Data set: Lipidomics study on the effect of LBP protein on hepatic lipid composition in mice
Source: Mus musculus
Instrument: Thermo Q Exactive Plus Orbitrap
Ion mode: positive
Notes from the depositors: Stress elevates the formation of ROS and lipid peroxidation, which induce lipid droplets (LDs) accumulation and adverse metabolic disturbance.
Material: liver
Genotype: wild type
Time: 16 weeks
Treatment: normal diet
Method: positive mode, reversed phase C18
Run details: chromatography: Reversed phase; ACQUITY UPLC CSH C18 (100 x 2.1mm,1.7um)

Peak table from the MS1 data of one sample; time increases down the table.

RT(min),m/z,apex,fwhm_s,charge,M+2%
7.45,272.9454,9.0e4,151,-,-
7.45,434.8544,8.2e4,265,-,-
7.47,380.2155,8.3e4,96,-,-
7.47,366.8666,7.7e4,284,-,-
7.49,754.5417,1.4e6,10,1,13
7.49,776.5237,1.9e5,11,-,-
7.49,800.5234,1.6e5,6,1,-
7.49,772.5530,1.2e5,11,-,-
7.49,814.5626,1.2e5,6,-,-
7.49,440.8717,7.5e4,177,-,-
7.52,819.5184,8.3e4,7,-,-
7.54,712.4895,2.7e5,7,-,-
7.54,366.3745,2.6e5,7,-,-
7.54,675.5470,2.4e5,7,-,-
7.54,382.4059,2.4e5,6,-,-
7.54,468.3921,8.3e4,179,-,-
7.56,802.5392,9.1e5,7,1,-
7.56,900.5632,8.2e5,7,1,20
7.56,905.5189,4.4e5,7,1,-
7.56,623.5064,4.2e5,7,1,-
7.56,883.5362,2.4e5,7,-,-
7.56,870.5267,2.2e5,7,-,-
7.56,927.5009,2.1e5,6,-,-
7.56,340.3588,1.7e5,7,-,-
7.56,590.4842,1.5e5,6,-,-
7.56,445.1220,1.3e5,10,-,-
7.56,601.5254,1.3e5,34,-,-
7.56,599.5064,1.3e5,6,-,-
7.56,603.5374,1.2e5,12,-,-
7.56,551.5059,9.1e4,50,-,-
7.56,556.4441,8.1e4,30,-,-
7.59,850.7875,1.4e6,5,1,-
7.59,898.7886,1.3e6,5,1,-
7.59,846.7578,9.9e5,5,1,-
7.59,852.8034,9.0e5,5,1,-
7.59,896.7735,5.8e5,8,-,-
7.59,880.8349,4.7e5,5,1,-
7.59,926.8189,4.6e5,7,-,-
7.59,824.7734,4.3e5,5,1,-
7.59,462.1483,3.0e5,10,1,-
7.59,928.8345,2.7e5,7,-,-
7.59,368.3535,2.4e5,7,-,-
7.59,441.2996,1.5e5,115,-,-
7.59,586.5433,9.8e4,26,-,-
7.59,205.1232,8.3e4,114,-,-
7.59,492.8865,7.3e4,203,-,-
7.61,758.5726,1.2e6,5,-,-
7.61,760.5877,1.1e6,5,-,-
7.61,876.5552,6.8e5,7,1,-
7.61,496.3421,3.9e5,7,1,-
7.61,670.2452,1.9e5,8,-,-
7.61,524.3735,1.8e5,5,-,-
7.61,766.5412,1.7e5,7,-,-
7.61,871.7162,9.0e4,12,-,-
7.61,664.4607,7.8e4,40,-,-
7.61,520.3392,7.7e4,10,-,-
7.61,294.2158,7.4e4,340,-,-
7.61,424.3651,7.4e4,161,-,-
7.63,894.5267,4.0e5,7,1,-
7.63,842.5144,1.9e5,6,-,-
7.63,201.1360,1.4e5,7,-,-
7.63,962.5137,1.4e5,5,-,-
7.63,888.5101,1.0e5,6,-,-
7.63,201.1418,8.8e4,5,-,-
7.63,295.2643,7.9e4,142,-,-
7.63,885.7908,7.9e4,38,-,-
7.65,956.4979,7.3e4,6,-,-
7.68,762.5096,2.8e5,7,-,-
7.68,790.5625,2.6e5,6,1,-
7.68,795.5181,1.7e5,6,-,-
7.68,926.5793,1.4e5,7,-,-
7.73,830.4987,1.2e6,8,1,14
7.73,701.5625,9.3e5,7,1,-
7.73,852.4803,5.2e5,8,1,15
7.73,723.5444,2.3e5,6,-,-
7.73,874.4609,2.1e5,8,1,-
7.73,868.4468,1.4e5,8,-,-
7.73,942.4500,8.1e4,5,-,-
7.75,704.5259,4.3e5,10,1,-
7.75,846.4644,1.9e5,8,1,-
7.79,736.4949,2.1e5,7,-,-
7.79,776.5825,9.7e4,10,-,-
7.79,430.9158,7.5e4,147,-,-
7.82,776.5238,4.2e5,7,1,-
7.82,856.5144,2.0e5,11,-,-
7.82,258.0987,9.4e4,101,-,-
7.84,834.5319,6.6e5,11,-,-
7.86,438.5050,1.3e6,7,1,-
7.86,971.4884,4.7e5,7,1,26
7.86,738.5103,4.5e5,7,-,-
7.86,913.4563,3.8e5,7,-,-
7.86,960.6560,3.3e5,5,-,-
7.86,981.4427,2.2e5,5,-,-
7.86,390.3230,2.1e5,116,-,-
7.86,1039.4759,1.9e5,7,1,-
7.86,314.2784,1.8e5,54,-,-
7.86,1033.4604,1.4e5,7,-,-
7.86,255.1600,1.3e5,144,-,-
7.86,1001.4678,1.3e5,7,-,-
7.86,758.2255,1.2e5,389,-,-
